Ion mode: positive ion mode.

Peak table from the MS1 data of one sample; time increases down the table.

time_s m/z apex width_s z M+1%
108 282.057 1.1e1 7 - -
108 298.081 1.0e1 8 - -
109 221.086 1.3e1 5 - -
110 391.291 7.2e0 7 - -
111 297.084 2.5e1 10 - -
111 149.953 8.8e0 5 - -
112 307.581 2.6e1 7 - -
112 112.958 6.1e0 7 - -
112 102.508 4.1e0 7 - -
113 179.070 1.0e1 14 - -
113 147.069 9.1e0 10 - -
114 119.960 1.6e1 7 - -
115 382.848 1.1e1 5 - -
115 105.964 6.1e0 7 - -
115 322.869 4.1e0 7 - -
116 113.945 2.1e1 6 - -
117 116.953 1.5e1 7 - -
117 258.865 8.1e0 10 - -
117 468.758 5.1e0 8 - -
118 339.095 2.6e1 5 - -
119 130.967 8.1e0 8 - -
119 146.065 8.1e0 8 - -
119 128.033 7.1e0 11 - -
120 161.972 1.5e1 9 - -
120 223.072 1.3e1 9 - -
121 118.962 1.6e1 21 - -
121 287.852 1.1e1 9 - -
121 313.912 1.0e1 17 - -
122 158.007 2.7e1 15 - -
122 211.427 8.1e0 11 - -
122 102.018 8.1e0 8 - -
123 113.940 1.5e1 13 - -
123 456.739 5.1e0 6 - -
124 110.980 2.2e1 44 - -
124 124.960 1.6e1 14 - -
124 109.967 1.4e1 13 - -
125 126.968 2.3e1 6 - -
125 153.958 1.5e1 9 - -
125 113.944 1.5e1 9 - -
125 127.974 7.1e0 9 - -
125 171.155 5.1e0 16 - -
125 269.858 4.1e0 7 - -
127 116.961 2.4e1 15 - -
127 119.963 2.3e1 18 - -
127 153.129 1.0e1 33 - -
127 100.363 4.6e0 8 - -
128 108.520 1.3e1 5 - -
128 411.748 8.1e0 8 - -
129 337.832 6.1e0 6 - -
129 171.155 5.1e0 16 - -
130 126.972 1.7e1 6 - -
130 185.988 1.5e1 4 - -
130 128.032 7.1e0 16 - -
131 252.865 1.1e1 9 - -
131 102.130 7.1e0 7 - -
131 149.930 6.1e0 10 - -
131 386.837 6.1e0 7 - -
132 153.962 1.6e1 16 - -
132 112.019 1.5e1 11 - -
132 220.433 8.1e0 10 - -
132 104.106 7.1e0 12 - -
132 435.718 6.1e0 6 - -
133 124.962 1.5e1 23 - -
133 265.869 1.3e1 7 - -
133 106.997 5.1e0 5 - -
134 300.864 2.3e1 13 - -
134 448.771 1.0e1 8 - -
135 128.955 2.5e1 14 - -
135 147.951 2.2e1 6 - -
135 176.966 2.0e1 4 - -
135 108.518 1.1e1 6 - -
136 118.964 1.5e1 28 - -
136 130.970 1.1e1 14 - -
137 156.995 1.1e1 10 - -
138 108.961 1.8e1 6 - -
138 188.983 1.1e1 6 - -
138 380.851 9.1e0 9 - -
138 278.899 8.1e0 6 - -
138 183.967 7.6e0 8 - -
138 111.524 5.8e0 8 - -
138 110.948 4.1e0 8 - -
139 102.955 1.2e1 7 - -
139 229.997 7.1e0 11 - -
140 166.090 6.1e0 17 - -
142 153.126 8.1e0 11 - -
143 112.519 5.1e0 16 - -
143 100.276 4.1e0 9 - -
144 147.952 2.4e1 9 - -
144 126.968 2.0e1 21 - -
144 302.860 2.0e1 12 - -
144 135.974 1.2e1 8 - -
144 127.973 6.9e0 13 - -
146 384.829 8.1e0 10 - -
147 146.962 1.8e1 20 - -
147 403.741 1.0e1 9 - -
148 135.972 2.2e1 39 - -
148 195.120 9.1e0 5 - -
148 102.092 4.3e0 7 - -
149 288.836 1.2e1 7 - -
149 549.673 6.1e0 8 - -
150 444.771 1.2e1 11 - -
151 303.864 1.9e1 14 - -
151 100.189 4.1e0 5 - -
152 110.981 1.7e1 17 - -
152 105.964 3.0e0 6 - -
153 289.855 2.3e1 10 - -
153 313.912 1.0e1 9 - -
153 147.071 6.1e0 5 - -
153 121.961 5.1e0 9 - -
154 236.947 1.6e1 11 - -
154 385.827 1.0e1 7 - -
154 329.830 9.3e0 6 - -
154 491.783 7.1e0 11 - -
154 386.841 6.1e0 6 - -
154 398.762 5.1e0 8 - -
155 459.808 1.4e1 6 - -
155 149.023 4.1e0 6 - -
156 147.956 2.3e1 11 - -
156 153.959 1.9e1 7 - -
157 128.954 2.6e1 88 - -
157 126.975 2.5e1 8 - -
157 447.766 1.6e1 12 - -
157 195.910 7.1e0 14 - -
158 124.959 1.9e1 17 - -
158 294.859 1.4e1 6 - -
158 388.919 1.2e1 7 - -
158 153.128 8.6e0 7 - -
159 272.872 1.5e1 8 - -
159 544.666 6.1e0 7 - -
159 226.869 4.1e0 6 - -
160 116.973 2.2e1 8 - -
160 404.745 1.1e1 6 - -
160 158.081 9.1e0 13 - -
160 285.846 8.1e0 7 - -
161 252.859 1.8e1 12 - -
161 223.992 1.2e1 10 - -
161 111.523 9.1e0 17 - -
161 112.958 7.1e0 10 - -
161 467.711 5.1e0 8 - -
162 110.979 2.1e1 42 - -
162 126.966 1.9e1 8 - -
162 109.974 1.4e1 6 - -
162 339.817 1.1e1 3 - -
162 153.134 9.1e0 16 - -
162 112.518 7.4e0 4 - -
163 409.756 1.5e1 11 - -
163 382.836 1.3e1 10 - -
164 163.100 5.1e0 8 - -
164 701.596 3.0e0 7 - -
166 147.952 1.8e1 7 - -
166 291.890 1.3e1 6 - -
167 153.963 2.1e1 14 - -
167 459.821 2.0e1 8 - -
167 313.908 1.4e1 15 - -
167 113.017 1.1e1 7 - -
167 130.968 1.1e1 19 - -
167 108.515 1.1e1 6 - -
167 550.653 6.1e0 6 - -
168 113.940 1.9e1 21 - -
168 161.970 1.5e1 24 - -
168 118.961 1.4e1 15 - -
168 371.849 6.1e0 12 - -
168 109.512 5.1e0 7 - -
168 326.869 5.1e0 8 - -
170 383.849 8.1e0 16 - -
170 121.957 6.1e0 19 - -
171 103.962 2.1e1 10 - -
171 270.869 1.3e1 6 - -
171 110.952 7.9e0 9 - -
171 100.156 6.1e0 10 - -
172 211.434 9.4e0 13 - -
173 144.965 1.5e1 5 - -
173 108.517 1.4e1 33 - -
173 382.841 1.3e1 8 - -
173 413.798 1.3e1 6 - -
173 146.960 1.0e1 11 - -
173 102.013 1.0e1 11 - -
174 442.774 1.3e1 6 - -
175 119.960 2.1e1 32 - -
175 183.960 1.9e1 5 - -
175 201.978 5.5e0 7 - -
177 155.972 2.1e1 12 - -
177 386.854 1.6e1 6 - -
178 287.851 1.2e1 14 - -
178 223.991 1.0e1 11 - -
179 302.866 2.7e1 8 - -
179 109.969 2.1e1 17 - -
179 147.955 1.7e1 6 - -
179 103.966 1.3e1 6 - -
180 329.838 1.4e1 10 - -
181 126.971 2.0e1 20 - -
181 124.962 1.5e1 27 - -
183 111.520 2.2e1 20 - -
184 236.947 1.5e1 5 - -
184 128.039 1.2e1 10 - -
185 127.043 1.8e1 4 - -
186 163.100 1.0e1 7 - -
187 493.984 2.2e1 6 - -
189 153.964 2.1e1 9 - -
189 135.972 1.8e1 20 - -
